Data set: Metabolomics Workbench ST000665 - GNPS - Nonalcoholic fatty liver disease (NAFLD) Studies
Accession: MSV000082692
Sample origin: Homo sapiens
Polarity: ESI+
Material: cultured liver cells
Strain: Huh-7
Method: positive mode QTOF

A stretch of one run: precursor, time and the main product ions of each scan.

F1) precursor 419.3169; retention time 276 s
masses = [57.072, 71.089, 85.103, 127.148, 149.024, 149.042, 167.031, 275.167, 293.174, 360.326, 361.341, 402.338, 419.321];
heights = [10, 29, 13, 11, 83, 25, 6, 34, 7, 100, 22, 17, 54];

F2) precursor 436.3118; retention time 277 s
masses = [98.977, 149.027, 372.257, 374.273, 376.289, 394.300, 419.315, 436.311];
heights = [4, 3, 2, 10, 62, 15, 5, 100];

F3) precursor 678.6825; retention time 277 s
masses = [254.284, 255.290, 298.309, 304.308, 305.311, 321.316, 322.323, 323.323, 324.326, 338.342, 339.347, 340.347, 341.095, 341.326, 341.352, 678.683];
heights = [5, 3, 4, 3, 3, 5, 6, 8, 4, 21, 67, 100, 13, 29, 33, 62];

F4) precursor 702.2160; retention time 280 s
masses = [73.048, 147.066, 149.046, 207.033, 223.063, 225.044, 267.000, 268.976, 281.053, 285.007, 297.085, 299.065, 315.092, 341.018, 355.070, 359.030, 365.136, 371.103, 389.109, 429.089, 445.120, 463.139, 503.119, 519.131, 642.172, 651.144, 667.181, 685.186, 702.217];
heights = [2, 2, 3, 5, 16, 2, 14, 2, 22, 2, 12, 3, 3, 34, 74, 3, 2, 68, 2, 49, 49, 2, 2, 3, 2, 2, 15, 3, 100];

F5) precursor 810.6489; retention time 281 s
masses = [184.073, 361.192, 417.256, 473.318, 621.489, 793.505, 810.638];
heights = [3, 18, 29, 100, 9, 3, 64];

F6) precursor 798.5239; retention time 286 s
masses = [184.074, 308.293, 339.290, 393.301, 437.324, 451.343, 461.361, 462.300, 477.386, 480.313, 544.337, 557.443, 560.358, 609.494, 615.488, 621.496, 639.497, 642.396, 657.514, 700.572, 737.484, 739.488, 762.505, 780.551, 781.510, 795.953, 796.002];
heights = [61, 3, 13, 3, 7, 3, 2, 3, 4, 3, 3, 2, 3, 9, 4, 4, 36, 3, 15, 4, 3, 4, 5, 100, 6, 5, 3];

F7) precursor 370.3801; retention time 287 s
masses = [59.062, 232.981, 282.313, 312.326, 325.327, 335.176, 352.365, 352.393, 353.200, 353.281, 353.340, 370.376];
heights = [100, 4, 10, 11, 6, 4, 4, 8, 3, 2, 2, 41];

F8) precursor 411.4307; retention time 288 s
masses = [83.086, 100.112, 149.025, 150.025, 195.033, 217.017, 232.982, 293.007, 338.340, 351.047, 351.200, 366.340, 393.352, 394.235, 411.432];
heights = [5, 53, 8, 6, 2, 100, 3, 7, 4, 2, 2, 4, 2, 6, 20];

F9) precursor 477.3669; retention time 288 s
masses = [59.062, 116.963, 195.040, 283.218, 284.331, 417.160, 419.329, 436.320, 460.290, 477.366];
heights = [47, 1, 8, 5, 1, 7, 3, 3, 8, 100];

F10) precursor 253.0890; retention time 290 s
masses = [59.063, 88.937, 114.953, 116.968, 134.978, 152.991, 195.036, 253.090];
heights = [42, 2, 3, 72, 5, 2, 100, 13];

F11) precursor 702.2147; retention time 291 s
masses = [73.048, 149.044, 207.033, 223.063, 265.021, 267.000, 281.052, 284.329, 285.004, 297.080, 299.059, 299.070, 315.097, 324.988, 326.967, 341.018, 355.072, 359.029, 359.050, 371.101, 389.108, 415.035, 429.090, 445.120, 463.135, 503.107, 519.140, 643.443, 667.180, 685.187, 702.216];
heights = [2, 3, 6, 16, 2, 16, 21, 5, 2, 13, 1, 3, 2, 2, 1, 36, 64, 3, 1, 60, 1, 1, 43, 42, 3, 1, 2, 2, 17, 1, 100];

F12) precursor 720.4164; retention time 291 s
masses = [100.113, 124.998, 184.074, 185.075, 284.334, 535.474, 548.476, 548.503, 579.552, 621.306, 621.332, 662.518, 678.479, 703.462, 720.418];
heights = [9, 1, 27, 4, 2, 8, 2, 1, 1, 5, 3, 1, 1, 2, 100];

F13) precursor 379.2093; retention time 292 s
masses = [57.072, 59.063, 101.057, 149.023, 149.035, 185.164, 195.041, 196.945, 214.957, 256.969, 257.004, 258.944, 258.957, 275.016, 279.089, 280.093, 318.987, 319.186, 361.127, 379.211];
heights = [3, 14, 28, 69, 15, 16, 33, 22, 88, 29, 6, 38, 19, 26, 13, 100, 46, 36, 30, 8];

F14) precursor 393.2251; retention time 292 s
masses = [59.062, 113.060, 116.964, 124.113, 128.951, 149.023, 150.024, 151.022, 151.032, 167.032, 169.043, 195.037, 242.214, 334.292, 335.223, 376.259, 393.220];
heights = [6, 28, 4, 5, 2, 73, 26, 15, 24, 11, 26, 9, 10, 4, 8, 100, 51];

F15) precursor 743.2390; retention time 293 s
masses = [59.063, 195.036, 340.287, 560.497, 584.464, 602.382, 725.503, 743.243];
heights = [15, 4, 4, 3, 16, 2, 26, 100];

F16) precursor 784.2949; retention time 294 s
masses = [100.111, 184.073, 339.292, 341.304, 357.318, 361.278, 598.502, 625.516, 643.502, 643.534, 699.469, 721.505, 766.539, 766.582, 784.290];
heights = [16, 68, 14, 4, 12, 7, 9, 92, 6, 81, 14, 10, 72, 25, 100];

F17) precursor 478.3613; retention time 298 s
masses = [116.968, 134.979, 195.036, 284.332, 478.361];
heights = [18, 3, 100, 39, 25];

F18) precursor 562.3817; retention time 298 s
masses = [116.968, 195.035, 279.094, 284.332, 368.352, 368.391, 562.388];
heights = [12, 100, 23, 34, 42, 4, 32];

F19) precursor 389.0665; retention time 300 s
masses = [116.968, 134.978, 195.036, 371.055, 389.065];
heights = [31, 5, 100, 19, 6];

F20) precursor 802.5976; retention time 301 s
masses = [184.073, 284.330, 643.483, 643.548, 661.478, 661.536, 782.058, 784.481, 784.518, 784.583, 802.592];
heights = [17, 1, 1, 1, 1, 1, 1, 1, 1, 32, 100];

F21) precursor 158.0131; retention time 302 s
masses = [54.989, 71.954, 80.972, 98.976, 115.054];
heights = [21, 10, 10, 100, 15];

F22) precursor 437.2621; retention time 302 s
masses = [57.072, 59.063, 71.086, 100.115, 113.064, 116.967, 149.027, 150.021, 195.028, 256.967, 304.902, 316.979, 317.033, 335.147, 420.298, 420.319];
heights = [3, 91, 12, 10, 11, 19, 86, 4, 24, 100, 31, 12, 19, 19, 32, 70];

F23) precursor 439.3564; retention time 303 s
masses = [59.058, 88.075, 195.032, 239.153, 240.150, 240.165, 245.090, 340.338, 359.371, 365.364, 377.004, 405.383, 422.356, 422.388, 439.356];
heights = [1, 9, 10, 3, 13, 11, 12, 7, 3, 14, 7, 7, 15, 38, 100];

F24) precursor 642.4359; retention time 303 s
masses = [83.049, 105.070, 129.057, 239.236, 371.057, 385.296, 453.371, 465.374, 467.382, 505.351, 519.329, 589.483, 607.398, 607.456, 607.504, 625.361, 625.416, 625.453, 642.435];
heights = [2, 12, 6, 3, 3, 9, 4, 4, 4, 17, 3, 6, 4, 7, 9, 7, 100, 3, 47];

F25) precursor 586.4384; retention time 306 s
masses = [55.061, 100.112, 116.968, 117.967, 195.037, 196.034, 299.262, 311.256, 311.269, 313.275, 365.138, 375.203, 413.275, 431.270, 487.326, 487.342, 533.457, 542.467, 551.320, 551.428, 551.451, 551.482, 569.473, 586.438];
heights = [1, 10, 1, 1, 16, 3, 3, 1, 3, 2, 1, 12, 3, 18, 6, 17, 2, 5, 2, 1, 2, 2, 1, 100];

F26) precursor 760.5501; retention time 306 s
masses = [184.073, 601.517, 619.523, 702.510, 742.537, 758.149];
heights = [100, 34, 6, 6, 60, 2];

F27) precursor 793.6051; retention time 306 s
masses = [184.072, 195.002, 195.031, 592.520, 716.524, 733.422, 733.456, 775.574, 775.605, 791.050, 791.100, 793.604];
heights = [12, 1, 1, 1, 4, 2, 2, 2, 3, 1, 1, 100];

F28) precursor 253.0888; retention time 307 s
masses = [59.063, 88.937, 114.952, 116.968, 134.979, 152.989, 195.037, 253.091];
heights = [42, 3, 2, 78, 7, 3, 100, 10];

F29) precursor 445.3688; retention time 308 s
masses = [57.071, 59.062, 81.072, 83.087, 95.091, 139.078, 151.086, 165.062, 165.084, 193.082, 195.035, 217.016, 307.301, 384.986, 410.393, 417.372, 427.377, 428.368];
heights = [16, 48, 12, 19, 20, 77, 64, 9, 53, 38, 34, 20, 12, 41, 28, 42, 100, 43];

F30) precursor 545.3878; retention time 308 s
masses = [59.065, 100.115, 195.035, 232.981, 510.339, 545.391];
heights = [9, 1, 7, 2, 5, 100];
